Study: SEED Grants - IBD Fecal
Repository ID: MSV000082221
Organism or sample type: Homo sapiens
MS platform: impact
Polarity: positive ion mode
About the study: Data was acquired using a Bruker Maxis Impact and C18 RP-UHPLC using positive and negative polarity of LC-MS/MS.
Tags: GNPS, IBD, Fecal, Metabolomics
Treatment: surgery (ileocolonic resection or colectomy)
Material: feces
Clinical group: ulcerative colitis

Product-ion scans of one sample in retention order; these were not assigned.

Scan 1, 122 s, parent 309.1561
<pre>
129.025 (rel. int. 336)
151.038 (rel. int. 363)
173.052 (rel. int. 289)
181.048 (rel. int. 666)
225.074 (rel. int. 655)
231.065 (rel. int. 339)
242.056 (rel. int. 99)
260.065 (rel. int. 270)
275.090 (rel. int. 999)
276.094 (rel. int. 164)
</pre>

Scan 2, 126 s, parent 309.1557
<pre>
129.025 (rel. int. 451)
151.038 (rel. int. 370)
173.052 (rel. int. 226)
181.049 (rel. int. 648)
225.075 (rel. int. 778)
226.075 (rel. int. 101)
231.062 (rel. int. 354)
260.067 (rel. int. 185)
275.090 (rel. int. 999)
276.094 (rel. int. 138)
</pre>

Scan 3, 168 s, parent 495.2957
<pre>
155.114 (rel. int. 92)
225.089 (rel. int. 111)
253.083 (rel. int. 61)
350.171 (rel. int. 75)
421.212 (rel. int. 127)
452.256 (rel. int. 87)
466.271 (rel. int. 260)
467.270 (rel. int. 125)
478.271 (rel. int. 169)
495.296 (rel. int. 999)
</pre>

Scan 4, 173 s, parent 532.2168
<pre>
231.063 (rel. int. 41)
275.089 (rel. int. 110)
293.078 (rel. int. 39)
297.109 (rel. int. 39)
325.107 (rel. int. 53)
342.108 (rel. int. 44)
473.144 (rel. int. 999)
474.147 (rel. int. 294)
475.149 (rel. int. 61)
532.216 (rel. int. 81)
</pre>

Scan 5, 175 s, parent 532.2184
<pre>
231.063 (rel. int. 58)
265.085 (rel. int. 60)
275.090 (rel. int. 129)
293.079 (rel. int. 47)
297.110 (rel. int. 57)
342.107 (rel. int. 77)
473.143 (rel. int. 999)
474.148 (rel. int. 260)
475.151 (rel. int. 73)
532.216 (rel. int. 84)
</pre>

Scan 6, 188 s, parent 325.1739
<pre>
108.080 (rel. int. 42)
124.076 (rel. int. 89)
126.092 (rel. int. 48)
136.074 (rel. int. 496)
137.075 (rel. int. 42)
144.077 (rel. int. 43)
164.069 (rel. int. 999)
165.067 (rel. int. 44)
182.078 (rel. int. 130)
</pre>

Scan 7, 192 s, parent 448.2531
<pre>
110.073 (rel. int. 59)
120.082 (rel. int. 89)
136.076 (rel. int. 61)
168.075 (rel. int. 962)
169.071 (rel. int. 71)
194.091 (rel. int. 86)
196.110 (rel. int. 118)
238.143 (rel. int. 101)
281.182 (rel. int. 150)
448.255 (rel. int. 999)
</pre>

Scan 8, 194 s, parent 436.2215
<pre>
145.028 (rel. int. 115)
146.034 (rel. int. 137)
265.086 (rel. int. 252)
290.079 (rel. int. 162)
291.062 (rel. int. 312)
347.138 (rel. int. 104)
348.120 (rel. int. 881)
349.126 (rel. int. 183)
419.187 (rel. int. 225)
436.222 (rel. int. 999)
</pre>

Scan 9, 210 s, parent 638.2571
<pre>
143.031 (rel. int. 225)
157.047 (rel. int. 76)
231.063 (rel. int. 163)
275.088 (rel. int. 179)
423.144 (rel. int. 313)
473.145 (rel. int. 276)
474.147 (rel. int. 112)
579.184 (rel. int. 999)
580.189 (rel. int. 368)
638.257 (rel. int. 368)
</pre>

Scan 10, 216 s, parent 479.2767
<pre>
86.096 (rel. int. 49)
129.102 (rel. int. 66)
136.075 (rel. int. 44)
180.101 (rel. int. 70)
287.163 (rel. int. 66)
307.127 (rel. int. 78)
357.168 (rel. int. 303)
375.177 (rel. int. 999)
376.178 (rel. int. 143)
477.244 (rel. int. 853)
</pre>

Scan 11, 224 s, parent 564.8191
<pre>
120.081 (rel. int. 254)
129.099 (rel. int. 316)
133.084 (rel. int. 751)
144.076 (rel. int. 326)
180.101 (rel. int. 999)
349.183 (rel. int. 435)
393.206 (rel. int. 452)
542.280 (rel. int. 307)
542.782 (rel. int. 287)
562.269 (rel. int. 277)
</pre>

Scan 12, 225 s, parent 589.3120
<pre>
133.086 (rel. int. 57)
180.101 (rel. int. 39)
305.152 (rel. int. 38)
349.179 (rel. int. 38)
393.206 (rel. int. 75)
437.234 (rel. int. 58)
586.303 (rel. int. 403)
586.804 (rel. int. 251)
587.306 (rel. int. 87)
589.312 (rel. int. 999)
</pre>

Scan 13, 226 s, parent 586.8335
<pre>
89.061 (rel. int. 999)
129.099 (rel. int. 659)
133.084 (rel. int. 939)
166.085 (rel. int. 443)
177.111 (rel. int. 448)
180.103 (rel. int. 698)
217.098 (rel. int. 500)
305.154 (rel. int. 551)
393.210 (rel. int. 624)
437.236 (rel. int. 715)
</pre>

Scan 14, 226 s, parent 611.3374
<pre>
89.061 (rel. int. 208)
133.084 (rel. int. 177)
345.180 (rel. int. 803)
470.264 (rel. int. 999)
471.265 (rel. int. 225)
486.259 (rel. int. 866)
487.262 (rel. int. 274)
608.316 (rel. int. 962)
608.819 (rel. int. 658)
609.320 (rel. int. 370)
</pre>

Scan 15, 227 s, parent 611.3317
<pre>
133.084 (rel. int. 62)
345.180 (rel. int. 73)
437.234 (rel. int. 37)
470.263 (rel. int. 127)
471.266 (rel. int. 57)
486.259 (rel. int. 81)
608.315 (rel. int. 291)
608.819 (rel. int. 235)
609.322 (rel. int. 115)
611.328 (rel. int. 999)
</pre>

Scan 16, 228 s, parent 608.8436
<pre>
89.060 (rel. int. 440)
133.083 (rel. int. 999)
180.102 (rel. int. 567)
305.156 (rel. int. 355)
345.179 (rel. int. 905)
349.182 (rel. int. 559)
393.211 (rel. int. 489)
470.265 (rel. int. 832)
484.240 (rel. int. 449)
486.258 (rel. int. 944)
</pre>

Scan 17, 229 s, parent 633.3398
<pre>
133.085 (rel. int. 63)
343.164 (rel. int. 366)
344.171 (rel. int. 793)
345.175 (rel. int. 83)
469.255 (rel. int. 146)
512.235 (rel. int. 137)
630.329 (rel. int. 306)
630.831 (rel. int. 199)
631.332 (rel. int. 82)
633.337 (rel. int. 999)
</pre>

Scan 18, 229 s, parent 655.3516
<pre>
89.061 (rel. int. 52)
133.084 (rel. int. 109)
180.100 (rel. int. 87)
305.153 (rel. int. 52)
393.203 (rel. int. 45)
652.342 (rel. int. 261)
652.846 (rel. int. 251)
653.343 (rel. int. 161)
653.820 (rel. int. 45)
655.351 (rel. int. 999)
</pre>

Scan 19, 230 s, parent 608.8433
<pre>
89.060 (rel. int. 739)
133.085 (rel. int. 999)
177.110 (rel. int. 353)
180.098 (rel. int. 357)
243.117 (rel. int. 283)
343.166 (rel. int. 262)
345.183 (rel. int. 355)
470.255 (rel. int. 439)
481.262 (rel. int. 285)
486.257 (rel. int. 279)
</pre>

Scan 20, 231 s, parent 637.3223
<pre>
343.163 (rel. int. 300)
344.171 (rel. int. 999)
345.174 (rel. int. 186)
469.254 (rel. int. 163)
470.261 (rel. int. 62)
512.236 (rel. int. 97)
633.838 (rel. int. 193)
634.342 (rel. int. 133)
634.845 (rel. int. 72)
637.323 (rel. int. 389)
</pre>

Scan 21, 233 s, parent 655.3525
<pre>
89.060 (rel. int. 28)
133.084 (rel. int. 52)
177.111 (rel. int. 26)
393.206 (rel. int. 37)
437.235 (rel. int. 47)
481.261 (rel. int. 45)
652.342 (rel. int. 290)
652.844 (rel. int. 192)
653.346 (rel. int. 99)
655.350 (rel. int. 999)
</pre>

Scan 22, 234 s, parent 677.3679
<pre>
89.061 (rel. int. 33)
133.084 (rel. int. 43)
393.210 (rel. int. 30)
437.238 (rel. int. 33)
481.260 (rel. int. 47)
674.355 (rel. int. 312)
674.857 (rel. int. 208)
675.364 (rel. int. 87)
675.855 (rel. int. 46)
677.364 (rel. int. 999)
</pre>

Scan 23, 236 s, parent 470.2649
<pre>
120.078 (rel. int. 32)
126.089 (rel. int. 56)
166.088 (rel. int. 73)
180.099 (rel. int. 97)
285.160 (rel. int. 51)
303.165 (rel. int. 33)
344.173 (rel. int. 80)
345.179 (rel. int. 999)
346.182 (rel. int. 276)
470.264 (rel. int. 383)
</pre>

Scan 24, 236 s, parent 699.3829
<pre>
133.086 (rel. int. 46)
349.183 (rel. int. 27)
393.205 (rel. int. 27)
437.241 (rel. int. 35)
481.259 (rel. int. 34)
696.366 (rel. int. 213)
696.872 (rel. int. 175)
697.370 (rel. int. 59)
697.870 (rel. int. 35)
699.377 (rel. int. 999)
</pre>

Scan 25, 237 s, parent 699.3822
<pre>
89.060 (rel. int. 51)
133.084 (rel. int. 115)
180.100 (rel. int. 73)
349.179 (rel. int. 50)
393.209 (rel. int. 38)
481.266 (rel. int. 44)
696.364 (rel. int. 257)
696.868 (rel. int. 232)
697.373 (rel. int. 111)
699.377 (rel. int. 999)
</pre>

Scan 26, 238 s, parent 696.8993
<pre>
89.060 (rel. int. 295)
133.085 (rel. int. 999)
177.109 (rel. int. 402)
287.150 (rel. int. 213)
463.252 (rel. int. 225)
525.288 (rel. int. 346)
</pre>

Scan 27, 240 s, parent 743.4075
<pre>
89.058 (rel. int. 33)
133.084 (rel. int. 97)
261.132 (rel. int. 33)
481.258 (rel. int. 50)
525.281 (rel. int. 34)
740.394 (rel. int. 375)
740.897 (rel. int. 166)
741.395 (rel. int. 139)
741.900 (rel. int. 56)
743.404 (rel. int. 999)
</pre>

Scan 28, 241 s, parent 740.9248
<pre>
133.084 (rel. int. 999)
177.108 (rel. int. 318)
180.100 (rel. int. 387)
217.102 (rel. int. 314)
265.164 (rel. int. 275)
349.186 (rel. int. 473)
393.214 (rel. int. 334)
481.261 (rel. int. 304)
525.288 (rel. int. 440)
693.348 (rel. int. 268)
</pre>

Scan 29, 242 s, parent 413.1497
<pre>
107.047 (rel. int. 117)
248.104 (rel. int. 56)
261.100 (rel. int. 80)
262.103 (rel. int. 39)
291.128 (rel. int. 40)
294.110 (rel. int. 110)
367.143 (rel. int. 695)
368.147 (rel. int. 199)
413.149 (rel. int. 999)
</pre>

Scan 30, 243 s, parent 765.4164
<pre>
89.060 (rel. int. 67)
133.085 (rel. int. 173)
180.098 (rel. int. 87)
569.295 (rel. int. 50)
762.404 (rel. int. 162)
762.911 (rel. int. 162)
763.417 (rel. int. 81)
765.417 (rel. int. 999)
</pre>
